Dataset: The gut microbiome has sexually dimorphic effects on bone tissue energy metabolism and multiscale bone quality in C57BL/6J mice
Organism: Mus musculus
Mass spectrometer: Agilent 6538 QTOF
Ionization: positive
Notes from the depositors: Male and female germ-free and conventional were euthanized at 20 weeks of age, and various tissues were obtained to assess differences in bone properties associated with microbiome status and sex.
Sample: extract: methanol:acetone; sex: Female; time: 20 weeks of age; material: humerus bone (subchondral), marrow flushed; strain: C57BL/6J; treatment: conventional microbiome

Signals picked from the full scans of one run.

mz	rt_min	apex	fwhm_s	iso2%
193.928	17.03	1.7e3	34	-
130.982	17.03	1.0e3	10	-
176.986	17.05	1.2e3	22	-
425.210	17.10	1.3e3	16	-
105.940	17.12	1.7e3	11	-
245.095	17.12	1.5e3	57	-
177.955	17.12	9.3e2	16	-
214.915	17.14	3.1e3	49	-
226.906	17.14	1.6e3	11	-
297.164	17.14	1.2e3	18	-
138.961	17.19	2.0e3	31	-
143.995	17.19	1.6e3	8	-
248.893	17.19	1.4e3	90	-
114.088	17.19	1.1e3	8	-
102.940	17.21	1.9e3	22	-
305.154	17.23	1.3e3	20	-
120.949	17.26	1.4e3	16	-
215.099	17.26	1.1e3	10	-
217.097	17.28	3.9e3	67	-
137.962	17.28	2.7e3	44	-
124.036	17.28	1.1e3	18	-
269.129	17.28	1.0e3	11	-
120.964	17.30	3.7e3	65	-
105.940	17.30	1.9e3	15	-
166.128	17.30	1.1e3	8	-
149.042	17.30	1.1e3	7	-
141.933	17.32	9.4e2	15	-
133.004	17.35	1.5e3	25	-
141.957	17.37	3.0e3	8	-
126.965	17.37	1.7e3	10	-
137.102	17.37	1.4e3	10	-
158.946	17.37	1.2e3	11	-
158.959	17.39	2.0e3	22	-
231.905	17.39	1.4e3	23	-
270.912	17.39	1.3e3	31	-
1521.952	17.39	1.2e3	119	-
117.931	17.39	1.2e3	16	-
126.062	17.39	1.0e3	18	-
134.887	17.41	2.0e3	16	-
100.074	17.41	1.7e3	10	-
